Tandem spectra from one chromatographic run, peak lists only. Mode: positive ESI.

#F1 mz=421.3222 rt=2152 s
LARGE (>25%): 127.1068, 128.0597, 275.1030, 276.1060, 277.1549, 291.1844, 403.2715, 404.2716. SMALL (<25%): 290.1627, 295.2037.

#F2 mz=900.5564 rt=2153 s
LARGE (>25%): 184.0727. SMALL (<25%): 92.9621, 158.0089, 184.1664, 192.8866, 325.8494, 357.1353, 666.3029, 815.4804.

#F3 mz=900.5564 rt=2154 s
LARGE (>25%): 813.4839, 815.4928, 840.6666, 841.7810, 843.0874, 882.8119. SMALL (<25%): 715.7759, 780.5643, 826.6405, 855.9463.

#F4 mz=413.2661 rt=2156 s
LARGE (>25%): 413.2705. SMALL (<25%): 255.3200, 269.2837, 301.0869, 325.2841, 327.9499, 356.1625, 371.1784, 395.2864, 396.1731.

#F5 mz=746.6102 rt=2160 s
LARGE (>25%): 183.9437. SMALL (<25%): 547.3218, 605.6218, 688.2393, 728.5620, 729.4086.

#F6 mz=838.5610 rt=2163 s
LARGE (>25%): 509.3019, 620.4081, 653.5912, 779.6587, 780.6093, 820.2568, 838.5642. SMALL (<25%): 402.2151, 437.2733, 751.4824.

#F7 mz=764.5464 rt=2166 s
LARGE (>25%): 579.6195, 623.5314, 666.4945, 667.5011, 746.4677, 747.4794, 764.5381. SMALL (<25%): 183.9987, 673.8524, 706.7877.

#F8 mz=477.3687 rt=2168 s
LARGE (>25%): 417.2135, 436.2481, 459.3273, 460.3612. SMALL (<25%): 341.1488, 365.1098, 419.2451, 432.7996, 434.5027, 441.2822.

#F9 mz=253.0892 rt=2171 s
LARGE (>25%): 192.9713, 194.9823, 211.0544, 235.2166. SMALL (<25%): 59.0844, 174.9552, 176.9674, 197.0547, 207.0934, 217.2373.

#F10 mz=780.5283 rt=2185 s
LARGE (>25%): 597.5623, 720.2157, 721.5924, 762.5090. SMALL (<25%): 184.0999, 639.4905, 696.1024, 737.1919, 744.1875, 763.5288.

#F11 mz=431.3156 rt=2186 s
LARGE (>25%): 98.9841, 208.9527. SMALL (<25%): 210.9496, 320.9187.

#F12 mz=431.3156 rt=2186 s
LARGE (>25%): 318.8933, 320.8958. SMALL (<25%): 208.8957, 210.8889, 413.2308.

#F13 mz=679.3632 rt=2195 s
LARGE (>25%): 661.2492, 662.4888. SMALL (<25%): 184.0971, 186.0672, 581.5249, 594.0895, 618.8046, 621.2172, 642.6474, 652.0869.

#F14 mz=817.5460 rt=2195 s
LARGE (>25%): 184.0730, 195.0024. SMALL (<25%): 133.0499, 176.9733, 253.1697, 260.3075, 375.1669, 380.2477, 407.2586, 505.2274.

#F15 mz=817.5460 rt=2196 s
LARGE (>25%): 380.2596, 433.2534, 505.2950, 645.5458, 732.7220, 799.7053, 800.7070. SMALL (<25%): 184.0612, 688.3208, 757.0464.

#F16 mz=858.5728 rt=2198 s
LARGE (>25%): 184.0456, 503.1985, 673.6040, 735.6470, 771.6586, 773.4204, 798.9510, 840.7855, 841.7430. SMALL (<25%): 738.2810.

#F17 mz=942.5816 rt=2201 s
LARGE (>25%): 857.2499, 924.2227, 925.6158, 942.5944. SMALL (<25%): 585.1589, 824.6130, 855.3285, 882.4271, 905.0854, 915.2863.

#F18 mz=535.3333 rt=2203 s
LARGE (>25%): 423.2081. SMALL (<25%): 367.1451, 479.2700.

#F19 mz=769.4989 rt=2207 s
LARGE (>25%): 120.9661, 184.0729, 311.2577, 339.2888, 431.2164, 459.2473. SMALL (<25%): 313.2730, 337.2733, 433.2320, 457.2321.

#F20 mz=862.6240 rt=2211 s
LARGE (>25%): 677.6296, 775.5609, 844.6488. SMALL (<25%): 580.5203, 606.3354, 655.7448, 659.6272, 676.9351, 818.7179, 845.7822.

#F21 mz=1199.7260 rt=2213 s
LARGE (>25%): 312.0217, 492.7549, 561.0481, 927.6099, 1001.3518, 1013.6068, 1084.9552, 1119.8036, 1142.3665, 1181.8093.

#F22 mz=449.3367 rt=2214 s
LARGE (>25%): 393.1277, 431.4459. SMALL (<25%): 290.1319, 295.2498, 309.1336, 343.1385, 361.1594, 363.9974, 404.9707, 407.1334.

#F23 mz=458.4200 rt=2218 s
LARGE (>25%): 325.2723, 458.4237. SMALL (<25%): 174.0682, 440.3742, 441.3448.

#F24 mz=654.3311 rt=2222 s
LARGE (>25%): 446.4737, 567.5518, 569.0342, 591.2366, 594.1077, 595.3533, 596.2449, 635.7698, 636.4545, 637.5286.

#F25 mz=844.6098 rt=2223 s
LARGE (>25%): 184.0728, 264.2678. SMALL (<25%): 120.9660, 339.2885, 340.2917, 386.2766, 407.2548, 408.2581, 505.2318, 506.2343.

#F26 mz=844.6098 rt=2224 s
LARGE (>25%): 459.2339, 460.2160, 505.2130, 506.3157, 826.5691. SMALL (<25%): 264.2242, 408.3860, 502.5670, 520.6121, 659.7218.

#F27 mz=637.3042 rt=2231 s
LARGE (>25%): 393.0856, 525.1792, 581.2416. SMALL (<25%): 337.0233, 469.1161, 637.3008.

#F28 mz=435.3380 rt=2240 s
LARGE (>25%): 320.8912, 322.8773, 324.8996. SMALL (<25%): 127.0487, 210.9087, 277.0478, 291.1511, 294.1963, 323.9312, 417.3775.

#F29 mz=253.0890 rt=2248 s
LARGE (>25%): 193.0058, 194.9246, 210.9640, 235.1123. SMALL (<25%): 174.9305, 177.0208, 197.1535, 207.1806, 217.1322, 225.1164.

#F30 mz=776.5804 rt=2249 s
LARGE (>25%): 183.9882, 758.6556, 776.5802. SMALL (<25%): 759.5460.

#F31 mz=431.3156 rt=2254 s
LARGE (>25%): 98.9841, 208.9526. SMALL (<25%): 210.9496, 320.9181.

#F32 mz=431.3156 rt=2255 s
LARGE (>25%): 318.8891, 320.8656. SMALL (<25%): 208.9980, 210.8912, 413.1577.

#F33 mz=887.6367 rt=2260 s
LARGE (>25%): 184.0729, 286.9894. SMALL (<25%): 185.0044, 255.2862, 291.9329, 295.0127, 332.1236, 672.4521, 688.7527, 760.4649.

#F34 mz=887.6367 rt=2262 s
LARGE (>25%): 887.6351. SMALL (<25%): 455.2992, 504.4239, 602.4250, 741.7928, 802.7573, 813.4546, 829.4208, 831.5723, 869.5289.

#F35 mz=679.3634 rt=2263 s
LARGE (>25%): 593.8928, 619.0733, 661.5303, 662.5531. SMALL (<25%): 499.3544, 509.7793, 581.1478, 591.1470, 603.3033, 621.2616.

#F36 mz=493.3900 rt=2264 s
LARGE (>25%): 433.2684, 475.3570. SMALL (<25%): 379.2315, 408.1032, 434.5127, 435.4486, 437.2763, 451.3338, 457.5159, 476.2474.

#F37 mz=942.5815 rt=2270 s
LARGE (>25%): 302.9064, 822.5988, 854.5321, 857.5228, 899.0363, 901.7856, 910.5369, 915.3148, 924.7454, 925.6523.

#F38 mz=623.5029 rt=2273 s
LARGE (>25%): 184.0707, 293.1960, 313.2598, 337.2622, 367.2789, 435.2628, 511.2560, 563.3226, 567.3535, 605.3920.

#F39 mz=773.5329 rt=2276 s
LARGE (>25%): 184.0731. SMALL (<25%): 185.0770.

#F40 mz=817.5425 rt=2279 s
LARGE (>25%): 817.5387. SMALL (<25%): 461.2337, 462.2358, 463.2696, 464.2186, 479.2195, 599.5861, 632.4905, 758.3662, 799.6650.

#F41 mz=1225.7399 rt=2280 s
LARGE (>25%): 533.8151, 827.8287, 835.1158, 853.5573, 869.2485, 1133.4915, 1181.5016, 1188.8267, 1189.5154, 1221.6643.

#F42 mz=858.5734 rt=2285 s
LARGE (>25%): 184.1033, 501.3024, 503.1692, 504.2949, 505.2023, 576.5806, 598.5819, 673.6255, 840.6896, 841.6188.

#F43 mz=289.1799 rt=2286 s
LARGE (>25%): 107.0042, 227.0006, 246.0341, 271.1570. SMALL (<25%): 97.1033, 106.1224, 225.1406, 229.8223, 231.1443, 272.0308.

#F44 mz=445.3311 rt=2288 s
LARGE (>25%): 139.0674, 141.1119, 307.2245, 385.3248, 427.3067, 428.1051, 429.1866. SMALL (<25%): 305.2606, 430.2625, 436.7844.

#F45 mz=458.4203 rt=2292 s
LARGE (>25%): 174.0907, 325.3001, 458.4252. SMALL (<25%): 156.0424, 326.2815, 440.5045.

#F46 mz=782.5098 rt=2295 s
LARGE (>25%): 219.1740, 260.1642, 346.1755. SMALL (<25%): 146.9816, 184.0730, 303.1701, 599.4993.

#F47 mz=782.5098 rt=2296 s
LARGE (>25%): 260.1313, 346.1599, 564.3570, 723.5232. SMALL (<25%): 303.1389, 641.6376.

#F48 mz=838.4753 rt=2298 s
LARGE (>25%): 838.4761. SMALL (<25%): 94.0640, 184.0728, 189.9373, 207.9972, 219.1719, 256.7563, 408.4017, 589.4697, 602.2985.

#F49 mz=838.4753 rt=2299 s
LARGE (>25%): 481.1627, 602.2839, 618.2363, 620.2761, 653.7480, 655.5930, 778.6919, 779.5923, 782.3477, 820.5403.

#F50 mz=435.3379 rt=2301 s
LARGE (>25%): 98.9841. SMALL (<25%): 149.0229, 150.0262, 208.9531, 210.9498, 212.9469.

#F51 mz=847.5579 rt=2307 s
LARGE (>25%): 552.4188, 770.5070. SMALL (<25%): 219.1036, 298.9891, 313.3326, 517.2702, 662.6996, 703.5219, 788.6382, 829.6025.

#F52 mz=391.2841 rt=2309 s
LARGE (>25%): 121.0629, 133.0813, 149.1538, 165.1291, 261.3294, 279.1273, 293.0897, 355.0087, 373.9779, 386.9541.

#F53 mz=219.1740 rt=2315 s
LARGE (>25%): 107.0852, 145.0833, 159.0333, 163.1099, 201.1250. SMALL (<25%): 89.0459, 133.1504, 173.1672, 178.0122, 191.1167.

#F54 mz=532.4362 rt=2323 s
LARGE (>25%): 433.3044, 514.2987, 515.2958, 523.9099. SMALL (<25%): 447.8517, 449.9785, 472.0127, 497.3492, 516.1694, 524.5192.

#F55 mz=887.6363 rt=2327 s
LARGE (>25%): 455.2511, 686.7255, 800.5792, 813.4386, 827.3115, 831.5969, 851.1865, 869.6694, 870.7142. SMALL (<25%): 823.4653.

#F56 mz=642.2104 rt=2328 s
LARGE (>25%): 361.3120, 556.9543, 582.2164, 584.9181, 598.0973, 624.4067, 625.5973, 633.9279. SMALL (<25%): 359.1863, 623.3336.

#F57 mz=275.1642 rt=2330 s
LARGE (>25%): 257.2414. SMALL (<25%): 107.1069, 133.1608, 143.0796, 147.1692, 177.0683, 205.0870, 213.1087, 233.2410, 247.1656.

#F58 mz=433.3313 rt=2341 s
LARGE (>25%): 127.0520, 141.0665, 275.0594, 289.0783, 307.1484. SMALL (<25%): 85.0721, 99.0742, 293.1192, 320.8588, 322.9228.

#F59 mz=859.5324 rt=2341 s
LARGE (>25%): 184.0728, 283.0178. SMALL (<25%): 185.0759, 282.1201, 284.0208, 285.0237, 313.2733, 329.8204, 422.8527, 773.5145.

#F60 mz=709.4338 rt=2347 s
LARGE (>25%): 184.0816, 482.4673, 563.6909, 589.7445, 649.5360, 650.4606, 665.1395, 690.5846, 691.2690, 692.6199.

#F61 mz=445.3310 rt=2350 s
LARGE (>25%): 139.1098, 141.0981, 287.1340, 289.1432, 307.1997, 427.3808, 429.2310. SMALL (<25%): 305.0894, 428.2553, 436.8277.

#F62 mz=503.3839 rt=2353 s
LARGE (>25%): 377.1974, 485.4486, 486.3394. SMALL (<25%): 427.3385, 443.2329, 447.3586, 467.3789, 471.4504, 481.4446, 494.7755.

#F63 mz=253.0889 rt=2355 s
LARGE (>25%): 192.9897, 194.9971, 211.0242, 235.1503. SMALL (<25%): 169.0016, 174.9754, 176.9737, 197.0827, 207.0102, 217.1660.

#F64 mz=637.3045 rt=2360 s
LARGE (>25%): 525.1790, 581.2415. SMALL (<25%): 184.0726, 337.0231, 393.0853, 469.1154, 637.3038.

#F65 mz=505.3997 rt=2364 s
LARGE (>25%): 487.4531, 488.4157, 496.8749. SMALL (<25%): 445.3216, 459.8829, 469.4510, 470.2540, 475.3888, 489.3771, 496.1665.

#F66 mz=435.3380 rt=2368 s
LARGE (>25%): 320.8819, 322.8962, 324.8750. SMALL (<25%): 141.0631, 210.9493, 275.1215, 276.1065, 277.0552, 290.1212, 291.1513.

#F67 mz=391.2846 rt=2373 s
LARGE (>25%): 113.0595, 148.9086, 279.0828. SMALL (<25%): 166.9941, 261.0890, 373.3164.

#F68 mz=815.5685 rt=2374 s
LARGE (>25%): 184.0359, 423.3061, 756.7990, 797.6937, 798.7200. SMALL (<25%): 415.4888, 596.4264, 715.7948, 730.5801, 796.3518.

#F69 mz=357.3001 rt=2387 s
LARGE (>25%): 269.1284, 297.0048, 339.2085. SMALL (<25%): 243.2685, 251.0306, 253.2761, 257.3012, 281.0888, 295.9672, 307.3620.

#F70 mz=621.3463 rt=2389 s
LARGE (>25%): 415.1689, 621.3489. SMALL (<25%): 225.0037, 229.0005, 239.0066, 281.0664, 337.1575, 351.2041, 509.2616, 565.2885.

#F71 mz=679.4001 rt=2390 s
LARGE (>25%): 184.0728, 537.1352, 621.3450. SMALL (<25%): 133.0862, 367.1648, 420.4646, 586.0410.

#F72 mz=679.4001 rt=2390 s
LARGE (>25%): 367.2881, 493.5151, 532.2961, 536.9752, 618.5854, 621.3292, 627.7526, 651.6301, 660.6404, 661.4482.

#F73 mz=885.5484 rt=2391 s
LARGE (>25%): 184.0728. SMALL (<25%): 124.9990, 145.1009, 185.0766, 268.9757, 283.0192, 285.0220, 339.2829, 610.6169, 625.5156.

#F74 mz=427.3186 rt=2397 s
LARGE (>25%): 269.1183, 287.1870. SMALL (<25%): 128.9889, 409.2318.

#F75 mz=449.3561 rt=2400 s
LARGE (>25%): 141.0359, 142.1407, 290.0914, 291.1551, 308.1381, 309.1352, 393.1540, 431.3462. SMALL (<25%): 85.0956, 329.3036.

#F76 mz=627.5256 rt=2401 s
LARGE (>25%): 339.2050, 340.2566, 341.2372. SMALL (<25%): 187.9440, 270.2215, 287.1764, 288.1991, 344.2681, 345.2339, 585.0997.

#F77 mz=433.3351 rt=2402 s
LARGE (>25%): 98.9841, 149.0230. SMALL (<25%): 208.9528, 210.9496.

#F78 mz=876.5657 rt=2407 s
LARGE (>25%): 463.3289, 592.3706, 638.3691, 693.8464, 791.5333, 817.7262, 818.6079, 849.5018, 858.3960, 859.5214.

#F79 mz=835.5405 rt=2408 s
LARGE (>25%): 748.5640, 776.5511. SMALL (<25%): 479.3593, 497.1599, 603.7012, 737.7933, 771.4592, 775.2146, 779.5054, 817.6353.

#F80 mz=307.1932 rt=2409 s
LARGE (>25%): 148.9633, 167.0746, 289.2021. SMALL (<25%): 141.1674, 163.1499, 175.1494, 205.2297, 209.0382, 251.0624, 271.2652.

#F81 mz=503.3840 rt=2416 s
LARGE (>25%): 377.1484, 485.4296, 486.3999. SMALL (<25%): 281.0338, 415.0536, 415.8426, 429.2594, 449.9577, 467.3050, 488.3368.

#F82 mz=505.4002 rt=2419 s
LARGE (>25%): 447.2991, 484.5384, 487.4954, 488.4240. SMALL (<25%): 259.1777, 314.1694, 443.3885, 473.5201, 489.2008, 492.0179.

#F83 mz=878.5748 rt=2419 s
LARGE (>25%): 184.0731, 286.9898. SMALL (<25%): 206.9666, 305.0002, 409.0647, 575.4529, 601.1101, 666.0948, 727.2360, 819.6102.

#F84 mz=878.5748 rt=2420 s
LARGE (>25%): 287.0285, 819.6853. SMALL (<25%): 623.2887, 640.2561, 679.3313, 728.6554, 781.5446, 791.5873, 796.3496, 860.9138.

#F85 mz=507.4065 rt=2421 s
LARGE (>25%): 489.3263, 490.2819. SMALL (<25%): 225.1060, 443.6508, 447.3140, 449.3161, 451.2465, 463.3326, 471.4923, 498.9675.

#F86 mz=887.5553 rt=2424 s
LARGE (>25%): 627.6575, 869.6267. SMALL (<25%): 184.0289, 607.3066, 625.6605, 626.6318, 767.7059, 827.5828, 843.5258, 870.7550.

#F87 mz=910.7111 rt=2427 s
LARGE (>25%): 283.0182, 284.0215, 285.0226. SMALL (<25%): 184.0728, 265.0081, 339.2849, 340.2926, 628.5307, 649.4965, 650.5070.

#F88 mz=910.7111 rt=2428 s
LARGE (>25%): 648.6213, 649.5056, 650.5137. SMALL (<25%): 282.9148, 284.0176, 284.9730, 628.7433, 647.5775, 892.5083, 893.4436.

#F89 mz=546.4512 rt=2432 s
LARGE (>25%): 447.3383, 529.3536. SMALL (<25%): 511.3531, 528.4214, 538.0362.

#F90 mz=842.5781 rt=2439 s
LARGE (>25%): 184.0488, 449.4929, 487.3063, 744.8239, 783.6207, 800.4207, 824.5199. SMALL (<25%): 358.1691, 712.6301, 782.6447.

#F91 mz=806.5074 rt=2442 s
LARGE (>25%): 370.1101, 588.3355, 806.5002. SMALL (<25%): 241.1382.

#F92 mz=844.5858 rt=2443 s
LARGE (>25%): 659.6531, 672.5271, 788.6243, 826.7252, 844.5955. SMALL (<25%): 184.0315, 488.3037, 520.4001, 732.4712, 785.7191.

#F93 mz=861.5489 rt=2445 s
LARGE (>25%): 505.1668, 523.3160, 601.6444, 802.6449, 817.4274, 830.8082, 843.6224. SMALL (<25%): 313.1094, 423.1741, 774.4764.

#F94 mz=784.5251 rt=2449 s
LARGE (>25%): 184.0717, 446.3395, 460.2866, 725.6021, 727.7131, 767.5466, 769.5665. SMALL (<25%): 220.2118, 459.2509, 601.6932.

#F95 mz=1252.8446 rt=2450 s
LARGE (>25%): 591.7301, 867.3033, 916.1185, 987.9929, 1081.1080, 1193.7903, 1194.7020, 1216.6422, 1234.3325, 1235.2129.

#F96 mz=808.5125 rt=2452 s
LARGE (>25%): 589.3859, 590.3793, 808.5165. SMALL (<25%): 241.0891, 242.1696, 370.1493, 371.1526, 372.1824, 588.3945.

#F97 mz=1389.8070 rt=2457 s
LARGE (>25%): 733.3418, 951.6056, 1024.9160, 1114.9434, 1170.7555, 1171.7023, 1380.9888. SMALL (<25%): 1222.8007, 1334.8978, 1371.2109.

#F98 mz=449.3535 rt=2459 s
LARGE (>25%): 141.1243, 142.1166, 289.1940, 290.1815, 291.1251, 308.2182, 309.1781, 393.2384, 431.3871. SMALL (<25%): 307.2106.

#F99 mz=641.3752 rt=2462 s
LARGE (>25%): 195.0252, 623.6108. SMALL (<25%): 469.1326, 538.1772, 567.3912, 582.7003, 583.5305, 585.3604, 598.4692, 624.5172.

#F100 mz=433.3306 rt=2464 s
LARGE (>25%): 320.8073, 322.9163. SMALL (<25%): 149.0146, 269.0089, 275.0745, 321.7736, 323.9561.

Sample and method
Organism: Homo sapiens
Instrument: LTQ Orbitrap Velos
Preparation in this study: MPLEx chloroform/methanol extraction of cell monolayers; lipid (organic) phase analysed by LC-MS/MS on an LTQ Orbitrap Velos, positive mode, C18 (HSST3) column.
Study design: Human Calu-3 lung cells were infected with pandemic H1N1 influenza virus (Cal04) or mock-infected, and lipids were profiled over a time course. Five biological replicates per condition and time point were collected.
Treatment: pandemic H1N1 influenza virus (Cal04)
Material: cultured lung cells, lipid extract
Extract: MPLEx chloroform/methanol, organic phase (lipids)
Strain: Calu-3
Time: 36 h
Method: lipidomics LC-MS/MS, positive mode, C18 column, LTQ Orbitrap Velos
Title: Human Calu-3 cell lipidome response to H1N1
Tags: omics, lipidomics, H7N9
MassIVE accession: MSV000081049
